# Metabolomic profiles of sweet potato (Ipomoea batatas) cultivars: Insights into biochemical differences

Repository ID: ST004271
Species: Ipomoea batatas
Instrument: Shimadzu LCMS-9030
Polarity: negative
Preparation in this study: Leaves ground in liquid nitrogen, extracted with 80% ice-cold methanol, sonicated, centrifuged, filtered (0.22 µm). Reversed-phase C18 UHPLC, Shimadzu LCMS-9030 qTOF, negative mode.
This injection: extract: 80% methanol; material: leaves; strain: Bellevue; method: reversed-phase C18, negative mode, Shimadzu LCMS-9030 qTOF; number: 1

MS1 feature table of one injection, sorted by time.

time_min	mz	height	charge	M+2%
4.02	607.2057	1.7e3	-	-
4.02	515.9753	1.6e3	-	-
4.02	627.1444	8.4e2	-	-
4.02	265.0753	2.8e3	-	-
4.02	193.1483	1.4e3	-	-
4.02	415.1553	1.0e3	-	-
4.02	345.1099	8.6e2	-	-
4.02	513.1048	2.5e3	-	-
4.02	551.2140	2.2e3	1	-
4.02	597.2207	1.8e3	-	-
4.02	515.7985	1.6e3	-	-
4.02	349.1507	1.5e3	-	-
4.02	515.4551	1.2e3	-	-
4.02	577.1051	1.2e3	-	-
4.02	329.1178	1.0e3	-	-
4.02	432.1829	9.5e2	-	-
4.02	541.1918	9.0e2	-	-
4.02	678.2674	8.6e2	-	-
4.03	557.0619	3.1e3	1	-
4.03	538.1058	2.1e3	-	-
4.03	553.1947	1.1e3	-	-
4.03	441.1778	9.5e2	-	-
4.03	537.2130	8.9e2	-	-
4.03	451.1641	2.2e3	-	-
4.03	431.1357	2.1e3	1	-
4.03	516.2247	1.8e3	-	-
4.03	515.7239	1.6e3	3	-
4.03	710.1818	1.1e3	-	-
4.03	556.0934	8.6e2	-	-
4.03	512.0970	8.4e2	-	-
4.03	611.1784	1.7e3	1	-
4.03	679.2635	1.6e3	-	-
4.03	515.4143	1.3e3	-	-
4.03	511.0897	1.3e3	-	-
4.03	515.3504	1.2e3	-	-
4.03	699.1353	1.1e3	-	-
4.04	519.1187	3.3e3	1	-
4.04	547.2370	1.7e3	-	-
4.04	309.1013	1.2e3	-	-
4.04	611.1167	1.0e3	-	-
4.04	598.3915	8.8e2	-	-
4.04	841.2585	2.8e3	1	28
4.04	439.1621	2.8e3	-	-
4.04	435.0965	1.6e3	-	-
4.04	484.1550	1.2e3	-	-
4.05	681.2210	2.2e3	1	-
4.05	239.1291	1.8e3	-	-
4.05	547.1462	1.3e3	-	-
4.05	587.2339	1.3e3	-	-
4.05	609.2202	1.2e3	1	-
4.05	191.0195	1.1e3	-	-
4.05	515.8971	8.6e2	-	-
4.05	511.2196	2.6e3	-	-
4.05	495.1521	2.1e3	-	-
4.05	597.3881	1.7e3	-	-
4.05	515.7481	1.3e3	-	-
4.05	333.1396	8.6e2	-	-
4.05	595.2101	1.1e3	-	-
4.05	573.0796	1.1e3	-	-
4.05	515.8550	8.6e2	-	-
4.05	543.2100	8.6e2	-	-
4.06	353.0176	1.6e3	-	-
4.06	515.6827	1.4e3	-	-
4.06	596.1531	1.3e3	-	-
4.06	431.1932	1.1e3	-	-
4.06	539.1104	1.1e3	-	-
4.06	633.2202	9.3e2	-	-
4.06	518.2463	9.0e2	-	-
4.06	440.1650	8.4e2	-	-
4.06	561.1259	3.0e3	1	-
4.06	419.1930	2.9e3	1	-
4.06	477.2354	2.1e3	-	-
4.06	515.3661	1.4e3	-	-
4.06	523.2678	1.3e3	-	-
4.06	695.1995	1.0e3	-	-
4.06	347.1717	9.1e2	-	-
4.06	415.1985	1.5e3	-	-
4.06	515.6192	1.4e3	-	-
4.06	565.2310	1.4e3	-	-
4.06	546.1739	1.3e3	-	-
4.06	659.2596	1.2e3	-	-
4.06	229.1444	1.2e3	-	-
4.06	512.2228	9.8e2	-	-
4.06	608.2118	9.3e2	-	-
4.06	652.2162	9.2e2	-	-
4.07	430.1558	2.1e3	-	-
4.07	741.2428	1.4e3	-	-
4.07	551.2585	1.3e3	-	-
4.07	537.2051	1.1e3	-	-
4.07	508.2922	1.1e3	-	-
4.07	383.1357	1.1e3	-	-
4.07	617.2220	1.0e3	-	-
4.07	539.2254	8.6e2	-	-
4.07	549.2465	3.3e3	1	-
4.07	707.2003	1.8e3	-	-
4.07	519.1429	1.8e3	-	-
4.07	187.0973	8.5e2	-	-
4.07	413.1130	8.3e2	-	-
4.07	701.2467	2.1e3	1	-
4.07	578.1978	1.1e3	-	-
4.07	595.1468	1.1e3	-	-
4.07	473.2050	1.0e3	-	-
4.07	595.2897	8.6e2	-	-
4.08	429.1747	3.7e3	1	-
4.08	589.2506	1.4e3	-	-
4.08	469.1715	2.3e3	1	-
4.08	661.1580	1.4e3	1	-
4.08	625.2428	1.2e3	-	-
4.08	697.2162	9.2e2	-	-
4.09	845.3830	1.8e3	1	-
4.09	555.2104	1.4e3	-	-
4.09	414.1493	1.3e3	-	-
4.09	457.1156	1.3e3	-	-
4.09	545.2620	1.2e3	-	-
4.09	927.2601	9.6e2	-	-
4.09	495.1915	3.5e3	1	-
4.09	635.2362	2.7e3	1	-
4.09	417.2137	2.6e3	1	-
4.09	623.1427	2.4e3	1	-
4.09	287.0959	2.2e3	-	-
4.09	663.1948	2.1e3	1	-
4.09	434.2484	1.4e3	-	-
4.09	568.1217	1.4e3	-	-
4.09	509.1044	1.2e3	-	-
4.09	687.2511	1.0e3	-	-
4.09	610.1524	9.3e2	-	-
4.09	949.2425	8.4e2	-	-
4.09	593.2805	2.0e3	-	-
4.09	435.1295	1.4e3	-	-
4.09	803.2251	1.3e3	-	-
4.09	621.3154	1.1e3	-	-
4.09	531.2741	8.5e2	-	-
4.10	519.1886	3.6e3	1	28
4.10	249.0619	3.0e3	-	-
4.10	269.0883	2.6e3	-	-
4.10	591.2615	2.6e3	1	-
4.10	549.2386	2.0e3	-	-
4.10	437.1459	1.6e3	-	-
4.10	945.2546	8.7e2	-	-
4.10	367.1411	1.2e3	-	-
4.10	531.2565	1.1e3	-	-
4.10	353.0152	8.9e2	-	-
4.10	580.2124	2.2e3	-	-
4.10	535.1844	1.3e3	-	-
4.10	451.0892	1.2e3	-	-
4.10	845.2511	1.0e3	-	-
4.10	289.0725	8.8e2	-	-
4.11	637.2503	1.4e3	-	-
4.11	621.3091	1.4e3	-	-
4.11	532.2817	1.3e3	-	-
4.11	395.1988	1.1e3	-	-
4.11	545.1289	9.4e2	-	-
4.11	943.2935	9.3e2	-	-
4.11	502.2394	8.6e2	-	-
4.11	824.2737	1.8e3	-	-
4.11	515.6276	1.6e3	-	-
4.11	515.2302	1.5e3	-	-
4.11	965.2706	1.5e3	-	-
4.11	819.2562	1.2e3	-	-
4.11	869.3354	1.1e3	-	-
4.11	967.2740	1.0e3	-	-
4.12	395.1405	3.3e3	-	-
4.12	447.1571	1.2e3	-	-
4.12	395.1125	1.1e3	-	-
4.12	516.2496	1.4e3	-	-
4.12	411.1666	2.3e3	-	-
4.12	555.1491	1.5e3	-	-
4.12	966.2755	8.7e2	-	-
4.13	941.1848	2.1e3	1	-
4.13	915.2627	1.1e3	-	-
4.13	735.2706	1.0e3	-	-
4.13	765.2629	1.0e3	-	-
4.13	825.2768	9.3e2	-	-
4.13	809.3664	8.8e2	-	-
4.13	949.1504	2.9e3	-	-
4.13	398.0097	2.2e3	-	-
4.13	829.1294	1.3e3	-	-
4.13	547.2770	1.2e3	-	-
4.13	547.2202	9.8e2	-	-
4.13	629.1270	2.1e3	-	-
4.13	925.1524	1.8e3	1	-
4.13	603.1758	1.5e3	-	-
4.13	413.2190	1.3e3	-	-
4.13	488.2578	1.0e3	-	-
4.13	666.2934	1.0e3	-	-
4.13	531.4030	9.0e2	-	-
4.13	177.0557	8.4e2	-	-
4.14	813.0073	3.1e3	1	23
4.14	893.1842	3.0e3	-	-
4.14	787.2881	2.5e3	-	-
4.14	532.3051	2.0e3	-	-
4.14	515.2646	2.0e3	-	-
4.14	667.3182	1.4e3	-	-
4.14	765.2119	9.5e2	-	-
4.14	554.1366	9.2e2	-	-
4.14	373.1872	2.4e3	1	-
4.14	392.9929	1.9e3	-	-
4.14	950.1537	1.5e3	-	-
4.14	933.1194	1.2e3	1	-
4.14	824.5608	1.1e3	-	-
